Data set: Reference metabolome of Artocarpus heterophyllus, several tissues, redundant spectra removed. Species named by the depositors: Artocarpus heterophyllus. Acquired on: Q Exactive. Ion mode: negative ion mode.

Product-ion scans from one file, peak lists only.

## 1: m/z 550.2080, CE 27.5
m/z	306.077	143.045	128.034	272.089	74.023	254.078	99.055	210.088	160.007	59.012	179.045	71.013	58.028	86.023	288.065	146.045	177.033	550.209	85.028	89.023	87.055	307.080	135.044	153.066	135.055	109.040	127.050	359.149
RelativeIntensity	100	67	54	27	20	19	17	15	15	14	12	10	8	8	7	7	7	5	5	5	5	5	4	4	4	4	4	4

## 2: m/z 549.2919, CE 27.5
m/z	96.959	549.290	59.013	99.008	89.023	71.013	149.045	113.023	191.055	73.028	101.023	85.028	161.045	387.238	233.066	327.219	131.034	109.028	119.034	72.992	417.254	95.012	201.112	343.248	505.259	137.023	83.012	87.008
RelativeIntensity	100	61	55	50	36	34	30	26	25	18	15	12	12	10	8	7	7	6	5	5	5	4	4	4	4	3	3	3

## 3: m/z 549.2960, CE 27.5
m/z	96.959	78.958	79.956	59.013
RelativeIntensity	100	2	2	2

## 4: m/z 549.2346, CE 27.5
m/z	489.213	507.223	59.013	345.171	71.013	330.148	149.060	85.028	122.036	121.029	490.216	101.023	113.023	508.227	137.024	73.028	83.013	89.023	135.044	99.008	331.153	109.028	165.055	346.174	87.008	57.033	72.992	549.229
RelativeIntensity	100	60	50	49	25	19	17	16	15	14	13	12	9	8	8	7	6	6	5	5	5	5	5	5	4	4	4	4

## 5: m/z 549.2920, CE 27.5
m/z	549.291	59.013	71.013	101.023	85.028	89.023	113.023	73.028	417.250	99.008	96.959	161.045	135.044	83.013	387.238	161.060	72.992	151.039	165.055	196.037	137.024	179.071	119.034	149.044	95.012	55.017	57.033	125.023
RelativeIntensity	100	48	39	23	19	18	17	16	14	13	13	12	11	6	6	6	5	5	5	5	5	4	4	4	3	3	3	3

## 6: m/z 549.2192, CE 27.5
m/z	59.013	387.145	89.023	71.013	99.008	181.050	151.039	166.027	113.023	101.023	149.045	136.016	73.028	191.055	119.034	85.028	388.148	151.003	387.238	179.055	131.034	137.023	161.044	369.134	203.071	72.992	357.097	125.023
RelativeIntensity	100	88	71	56	42	38	33	31	27	26	24	24	20	19	18	14	12	10	10	10	9	9	8	8	7	7	7	6

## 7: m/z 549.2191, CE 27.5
m/z	59.013	99.008	71.013	89.023	191.056	149.045	73.028	101.023	505.228	85.028	113.023	203.056	131.034	161.045	96.959	387.240	119.034	463.217	306.077	233.066	135.044	125.024	153.055	121.029	477.897	151.040	205.034	143.034
RelativeIntensity	100	71	40	38	32	32	24	23	19	18	16	16	12	10	9	8	7	7	6	6	6	5	5	5	5	5	5	5

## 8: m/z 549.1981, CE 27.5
m/z	119.049	255.103	549.198	71.013	99.008	59.013	101.023	120.052	113.023	161.045	256.106	73.028	89.023	85.028	191.055	93.033
RelativeIntensity	100	34	11	7	6	5	4	3	3	3	3	2	2	2	1	1

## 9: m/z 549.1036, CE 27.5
m/z	121.028	165.019	549.104	122.032	417.098	181.065	197.060	505.115	166.022	59.013	77.039	313.073	225.055	357.062
RelativeIntensity	100	53	24	4	3	2	2	2	2	2	2	2	1	1

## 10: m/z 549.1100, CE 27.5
m/z	168.006	505.120	463.109	149.995	125.023	124.015	96.959	123.008	506.121	169.011	373.076	464.114	85.028	59.013	549.111	112.957	159.067	167.035	463.059
RelativeIntensity	100	66	59	44	34	29	11	10	8	6	5	4	2	2	2	2	2	2	2

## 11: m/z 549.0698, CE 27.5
m/z	96.959	387.145	59.013	151.039	71.013	136.016	181.050	85.028	79.956	73.028	89.023	101.023	166.026	113.023	341.067	99.008	137.024	451.103	135.045	387.235	149.045	177.018	357.098	125.023	109.029	189.019	191.055
RelativeIntensity	100	10	8	6	5	5	4	3	3	3	3	3	3	2	2	2	1	1	1	1	1	1	1	1	1	1	1

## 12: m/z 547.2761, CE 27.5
m/z	59.013	547.276	71.013	505.266	101.023	99.008	73.028	113.023	85.028	373.224	89.023	161.045	191.055	149.045	83.013	125.023	415.233	506.269	159.029	203.055	55.018	57.033	355.211	505.337	131.034	143.034	119.034	97.028
RelativeIntensity	100	81	35	35	26	21	21	17	16	13	13	12	7	7	6	4	4	3	3	3	3	2	2	2	2	2	2	2

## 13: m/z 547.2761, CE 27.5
m/z	59.013	547.284	71.013	101.023	505.265	73.028	99.008	113.023	89.023	373.223	85.028	161.045	223.134	323.161	83.013	191.056	149.045	187.112	135.044	267.123	57.033	87.008	161.096	529.235	297.119	207.102	249.113	415.233
RelativeIntensity	100	43	34	24	24	20	18	17	15	14	12	10	8	8	5	5	5	5	4	4	4	3	3	3	3	3	3	3

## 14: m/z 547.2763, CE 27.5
m/z	59.013	505.266	487.255	71.013	113.023	85.028	101.023	99.008	89.023	73.028	161.045	87.008	373.223	506.269	95.013	143.034	83.013	415.234	547.283	97.028	488.258	125.023	149.045	72.992	57.033	69.033	55.018	137.023
RelativeIntensity	100	73	60	55	49	41	30	20	19	17	14	12	10	9	9	9	8	8	8	8	8	6	6	6	6	6	5	5

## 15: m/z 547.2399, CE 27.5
m/z	59.013	88.987	503.250	71.013	99.008	89.023	101.023	113.023	73.028	149.045	505.267	191.056	85.028	487.255	161.045	131.034	60.992	83.013	504.256	87.008	203.055	57.033	72.992	125.023	96.959	119.034	135.044	233.065
RelativeIntensity	100	37	31	31	26	23	18	18	17	14	14	14	13	11	6	5	5	5	5	4	4	4	4	3	3	3	3	3

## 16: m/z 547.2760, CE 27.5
m/z	59.013	547.276	71.013	89.023	505.266	101.023	113.023	99.008	373.223	73.028	85.028	415.234	119.034	161.045	217.014	211.170	189.019	341.067	83.013	191.055	506.271	135.044	149.044	72.992	87.008	137.096	131.034	143.034
RelativeIntensity	100	78	33	28	24	21	16	15	13	13	10	8	8	6	6	6	5	5	3	3	3	3	3	3	3	3	2	2

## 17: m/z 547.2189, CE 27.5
m/z	119.049	59.013	325.144	71.013	326.148	101.023	120.053	135.044	217.014	73.028	85.028	113.023	89.023	161.045	93.033	99.008	189.019	487.326	327.051	136.047	109.028	191.055	343.147	505.334
RelativeIntensity	100	65	44	7	5	4	4	4	3	3	3	3	3	3	2	2	2	2	2	1	1	1	1	1

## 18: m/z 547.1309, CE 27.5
m/z	167.034	503.141	123.044	125.023	341.088	504.144	59.013	191.034	81.033	168.037	71.013	299.078	83.012	85.028	149.024	209.045	96.959	89.023	101.023	191.055	57.033	151.003	166.026	179.035	137.023	461.132	113.023	223.061
RelativeIntensity	100	59	38	19	9	7	7	5	5	4	4	3	3	3	3	2	2	2	2	2	2	2	2	2	1	1	1	1

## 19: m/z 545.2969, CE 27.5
m/z	309.207	135.044	253.093	197.118	291.197	59.013	211.133	341.139	101.023	119.049	71.013	89.023	111.081	191.056	310.212	161.045	171.102	113.023	93.033	251.165	97.028	85.028	73.028	136.048	263.202	173.044	199.134	87.007
RelativeIntensity	100	82	45	45	35	35	17	17	15	14	13	12	10	9	8	7	6	6	6	6	5	5	4	4	4	4	3	3

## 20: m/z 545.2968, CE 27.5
m/z	309.207	197.118	253.093	291.197	59.013	111.080	71.013	89.023	101.023	545.296	211.133	113.023	169.123	310.210	199.133	161.045	198.121	263.201	119.034	85.028	254.096	73.028	87.008	265.181	227.128	292.200	57.033	153.128
RelativeIntensity	100	96	53	29	24	21	18	15	15	14	10	9	9	8	6	6	5	5	5	4	3	3	3	3	3	2	2	2

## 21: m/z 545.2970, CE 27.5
m/z	309.207	197.118	253.093	291.197	59.012	135.044	211.134	71.012	101.023	89.023	111.080	191.055	251.165	310.210	119.049	161.044	113.023	93.033	173.044	199.133	85.028	87.008	198.121	119.034	136.047	171.102	169.122	263.201
RelativeIntensity	100	50	46	32	24	17	13	12	12	12	11	11	11	9	8	6	5	5	4	4	4	4	3	3	3	3	3	3

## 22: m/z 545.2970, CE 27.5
m/z	309.207	291.197	253.093	197.118	59.013	89.023	101.023	71.013	310.211	97.028	111.080	211.133	171.102	165.128	161.045	113.023	227.128	292.199	247.206	273.186	169.123	209.118	73.028	119.034	125.096	137.096	199.133	181.122
RelativeIntensity	100	48	40	34	13	12	11	11	10	8	8	6	6	5	5	5	5	4	4	3	2	2	2	2	2	2	2	2

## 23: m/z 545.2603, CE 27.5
m/z	59.013	545.260	71.013	503.250	101.023	85.028	371.207	73.028	113.023	99.008	161.045	89.023	83.013	504.254	413.218	111.008	125.023	57.033	209.154	95.013	353.196	191.055	129.018	55.018	97.028	485.240	72.992	87.008
RelativeIntensity	100	48	37	33	24	21	19	18	15	11	10	9	7	5	4	4	4	3	3	3	3	3	3	2	2	2	2	2

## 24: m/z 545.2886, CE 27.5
m/z	59.012	309.207	253.094	171.101	353.772	216.773	236.130	263.900	165.019
RelativeIntensity	100	29	27	19	16	14	13	13	12

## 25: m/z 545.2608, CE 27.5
m/z	99.008	59.013	191.056	71.013	89.023	149.045	73.028	203.055	545.268	101.023	113.023	131.034	85.028	161.045	119.049	341.139	125.023	233.066	503.249	83.013	155.034	143.034	119.034	72.992	135.044	221.082	137.023	87.008
RelativeIntensity	100	76	51	46	41	40	33	21	19	18	16	14	11	9	9	9	8	8	7	7	5	5	4	4	4	3	3	3

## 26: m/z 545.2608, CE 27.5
m/z	99.008	59.013	191.056	71.013	89.023	149.045	73.028	203.055	545.268	101.023	113.023	131.034	85.028	161.045	119.049	341.139	125.023	233.066	503.249	83.013	155.034	143.034	119.034	72.992	135.044	221.082	137.023	87.008
RelativeIntensity	100	76	51	46	41	40	33	21	19	18	16	14	11	9	9	9	8	8	7	7	5	5	4	4	4	3	3	3

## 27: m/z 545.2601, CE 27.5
m/z	59.013	545.260	71.013	503.250	101.023	85.028	371.207	73.028	113.023	99.008	161.045	89.023	83.013	504.253	413.218	57.033	95.013	125.023	209.154	353.197	111.008	159.029	87.008	97.028	143.034	485.238	191.055	55.018
RelativeIntensity	100	52	39	37	27	20	20	18	18	12	10	9	6	5	5	3	3	3	3	3	3	3	2	2	2	2	2	2

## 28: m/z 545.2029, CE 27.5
m/z	135.044	341.139	121.028	545.203	59.013	109.028	219.102	91.054	201.092	71.013	323.129	119.049	73.028	101.023	93.033	136.048	161.060	191.055	147.044	342.142	83.013	65.038	113.023	85.028	107.049	151.039	175.075	89.023
RelativeIntensity	100	25	14	14	13	12	12	12	11	7	6	6	5	5	4	4	4	3	3	2	2	2	2	1	1	1	1	1

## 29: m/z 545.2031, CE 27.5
m/z	135.044	201.091	323.129	59.013	121.028	187.076	73.028	147.044	71.013	101.023	91.054	175.076	109.028	205.086	193.086	409.150	341.139	83.013	107.049	136.048	324.132	113.023	93.033	85.028	213.092	119.049	89.023	221.081
RelativeIntensity	100	40	31	29	27	25	17	13	13	12	11	11	10	10	9	8	7	6	5	5	4	4	4	3	3	3	2	2

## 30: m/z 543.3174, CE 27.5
m/z	59.013	71.013	101.023	113.023	89.023	321.113	73.028	121.028	85.028	135.044	501.306	483.294	339.123	161.045	119.049	219.102	371.206	133.029	83.013	199.076	109.028	119.034	87.007	217.087	101.060	95.013	99.008	125.023
RelativeIntensity	100	19	12	10	8	8	7	7	6	6	6	5	5	5	4	4	4	3	3	3	3	3	3	3	2	2	2	2

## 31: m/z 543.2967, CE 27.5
m/z	59.013	96.959	303.154	209.118	255.229	201.155	397.766	208.795	349.400	116.842	82.983
RelativeIntensity	100	17	3	2	2	2	2	2	2	2	2

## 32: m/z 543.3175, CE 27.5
m/z	59.013	71.013	101.023	113.023	483.297	89.023	501.307	73.028	85.028	161.045	135.044	83.013	119.034	371.206	99.007	87.008	339.124	395.243	95.013	161.024	57.033	143.034	60.016	87.044	121.029	125.024	413.255	484.302
RelativeIntensity	100	20	15	13	11	10	9	8	8	7	5	4	3	3	3	3	3	2	2	2	2	2	2	2	2	2	2	2

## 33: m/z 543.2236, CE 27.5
m/z	119.049	219.102	339.160	204.079	217.086	220.105	176.084	205.086	340.164	120.052	121.028	179.071	218.094	150.031	108.021	175.039	93.033	162.032	59.013	233.118
RelativeIntensity	100	90	33	16	6	5	5	5	4	4	3	3	2	2	2	1	1	1	1	1

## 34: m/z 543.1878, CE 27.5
m/z	339.124	121.028	321.113	187.076	133.029	59.013	199.076	109.028	217.086	309.113	71.013	175.076	73.028	205.087	101.023	543.184	135.044	119.049	113.023	340.128	89.023	147.044	85.028	163.076	99.008	61.987	123.044	253.050
RelativeIntensity	100	85	40	36	36	34	32	21	19	18	14	13	11	11	10	10	9	9	8	8	6	6	5	5	5	4	4	4

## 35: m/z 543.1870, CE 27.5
m/z	339.123	119.049	289.181	59.012	219.066	237.076	207.082	340.127	253.092	71.013	145.065	101.023	89.023	113.023	130.041	219.099	109.065	191.071	120.052	307.192	217.087	483.295	543.189	161.044	290.184	73.028	106.041	85.028
RelativeIntensity	100	85	45	24	22	13	10	9	7	6	5	5	4	4	4	4	3	3	3	3	3	3	3	2	2	2	2	2

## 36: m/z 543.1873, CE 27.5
m/z	119.049	171.102	59.013	321.113	543.186	71.013	135.081	289.181	73.028	307.192	101.023	253.093	89.023	201.055	119.086	157.065	93.033	113.023	99.008	339.124	83.012	219.066	117.070	525.271	322.115	125.096	161.045	85.028
RelativeIntensity	100	69	68	66	45	35	34	32	30	26	25	20	17	13	12	12	10	10	10	10	8	7	7	7	6	6	5	5

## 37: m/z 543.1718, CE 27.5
m/z	148.052	163.076	59.013	499.182	457.171	71.013	99.007	101.023	113.023	73.028	80.964	164.079	89.023	149.058	85.028	119.049	161.044	196.037	83.012	94.980	191.055	225.007	500.187	539.721	499.329	339.124	57.033	87.008
RelativeIntensity	100	98	25	19	15	15	8	8	8	7	7	5	5	5	4	4	4	3	3	3	3	2	2	2	2	2	2	2

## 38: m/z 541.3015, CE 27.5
m/z	59.013	337.108	119.049	71.013	133.028	101.023	217.050	305.176	89.023	113.024	235.061	338.113	481.284	287.166	85.028	117.070	135.081	73.028	87.008	161.045	523.260	61.987	221.082	83.049	130.042	173.061	541.309	125.097
RelativeIntensity	100	21	17	7	5	5	5	4	3	3	3	3	3	3	2	2	2	2	2	2	2	2	2	1	1	1	1	1

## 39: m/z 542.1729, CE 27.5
m/z	200.056	114.055	156.066	182.046	110.023	154.050	138.055	98.024	201.060	112.039	112.076	72.991	136.040	453.503	70.890	95.049	103.862
RelativeIntensity	100	41	29	14	8	7	7	5	4	3	3	3	3	2	2	2	2

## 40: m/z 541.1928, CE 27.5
m/z	59.013	307.176	71.013	101.023	113.023	85.028	121.028	73.028	89.023	349.186	161.044	99.008	317.171	83.013	497.205	119.034	57.033	217.066	125.024	87.007	95.013	135.044	455.193	61.987	111.081	379.195	497.312
RelativeIntensity	100	13	13	11	7	7	6	6	5	4	3	2	2	2	2	2	2	2	1	1	1	1	1	1	1	1	1

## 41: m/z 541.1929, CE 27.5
m/z	121.028	59.013	419.156	99.008	377.145	71.013	89.023	83.049	73.028	101.023	122.032	191.055	149.045	113.023	161.045	203.055	131.034	85.028	257.103	420.160	83.013	97.028
RelativeIntensity	100	19	14	11	7	6	6	5	5	4	3	3	2	2	2	2	2	1	1	1	1	1

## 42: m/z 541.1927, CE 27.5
m/z	121.028	59.013	113.023	89.023	71.013	163.076	148.052	377.145	85.028	101.023	149.045	161.045	99.008	499.182	83.049	359.135	131.034	439.162	122.032	73.028	137.024	72.992	97.028	191.056	143.034	119.034	87.008	211.133
RelativeIntensity	100	44	20	20	16	14	14	14	10	8	8	5	5	4	4	3	3	3	3	3	3	2	2	2	2	2	1	1

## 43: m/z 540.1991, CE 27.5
m/z	436.188	496.209	505.267	59.013	241.098	300.112	268.122	392.199	146.060	269.130	227.082	437.189	255.113	122.060	71.013	121.052	253.099	101.023	89.023	152.071	113.023	497.211	85.028	99.007	267.114	242.104	73.028	191.055
RelativeIntensity	100	34	28	22	18	18	16	14	13	13	13	12	12	11	10	10	6	6	6	6	5	5	5	5	5	5	4	4

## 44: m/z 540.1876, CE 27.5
m/z	336.124	200.047	108.020	337.126	59.013	94.029	183.044	133.028	201.051	241.087	379.189	134.824	109.029	80.872
RelativeIntensity	100	67	17	9	8	7	6	5	4	4	3	3	2	2

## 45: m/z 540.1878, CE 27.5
m/z	336.124	200.047	59.013	108.021	205.159	183.045	337.126	70.940	61.987	379.193	201.050	71.013	85.028	185.059	425.387	65.900	468.535	284.816	130.042	369.831	216.187	93.011	101.023	196.069
RelativeIntensity	100	80	23	15	10	9	9	8	8	7	5	5	5	4	4	3	3	3	3	3	3	3	3	3

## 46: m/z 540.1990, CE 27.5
m/z	436.188	59.013	392.198	300.111	268.121	146.060	241.098	227.082	121.052	437.191	269.129	71.013	255.114	496.209	122.060	101.023	89.023	267.113	253.097	61.987	377.289	85.028	118.065	418.178	242.105	123.068	176.034	73.028
RelativeIntensity	100	21	18	15	15	15	12	11	11	10	10	9	9	8	7	6	6	6	5	5	5	5	4	4	3	3	3	3

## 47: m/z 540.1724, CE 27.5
m/z	436.188	496.210	59.013	146.060	392.198	88.987	269.130	255.114	300.111	122.060	268.122	152.070	121.053	241.099	341.067	437.192	227.081	478.198	71.012	89.023	357.146	99.008	192.066	451.102	253.098	101.023	497.212	253.134
RelativeIntensity	100	39	21	15	15	14	13	12	12	12	11	11	11	11	10	10	10	10	10	9	8	8	8	7	6	6	6	5

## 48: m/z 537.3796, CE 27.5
m/z	59.013	177.091	162.068	477.358	78.958	96.959	218.994	490.144	304.211	301.121
RelativeIntensity	100	37	32	7	5	4	4	4	4	3

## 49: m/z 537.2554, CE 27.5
m/z	537.255	59.013	89.023	71.013	243.160	101.023	405.213	99.008	113.023	73.028	119.034	85.028	161.045	225.150	153.091	165.091	207.139	191.055	244.165	141.091	241.145	95.013	131.034	57.033	149.045	193.050	97.028	406.214
RelativeIntensity	100	41	40	37	36	25	23	22	18	12	11	11	7	7	6	6	5	4	4	4	4	3	3	3	3	3	2	2

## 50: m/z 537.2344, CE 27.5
m/z	59.013	149.060	71.013	161.045	89.023	101.023	149.045	315.160	99.008	113.023	85.028	191.056	333.135	73.028	191.107	135.044	195.066	147.080	165.091	375.275	119.034	311.112	161.023	83.013	121.028	137.023	151.039	93.033
RelativeIntensity	100	85	28	23	22	19	15	14	14	14	13	11	9	9	8	7	6	6	5	5	5	5	5	5	4	4	4	4

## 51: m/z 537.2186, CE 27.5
m/z	59.013	71.013	196.037	89.023	373.114	101.023	211.060	137.023	113.023	99.008	85.028	151.039	164.034	73.028	333.134	152.047	135.044	191.055	149.060	149.045	119.034	195.066	109.028	72.992	138.055	375.275	493.227	93.033
RelativeIntensity	100	54	52	38	38	27	26	25	24	24	22	22	22	19	19	19	18	18	17	12	11	10	9	9	9	9	9	8
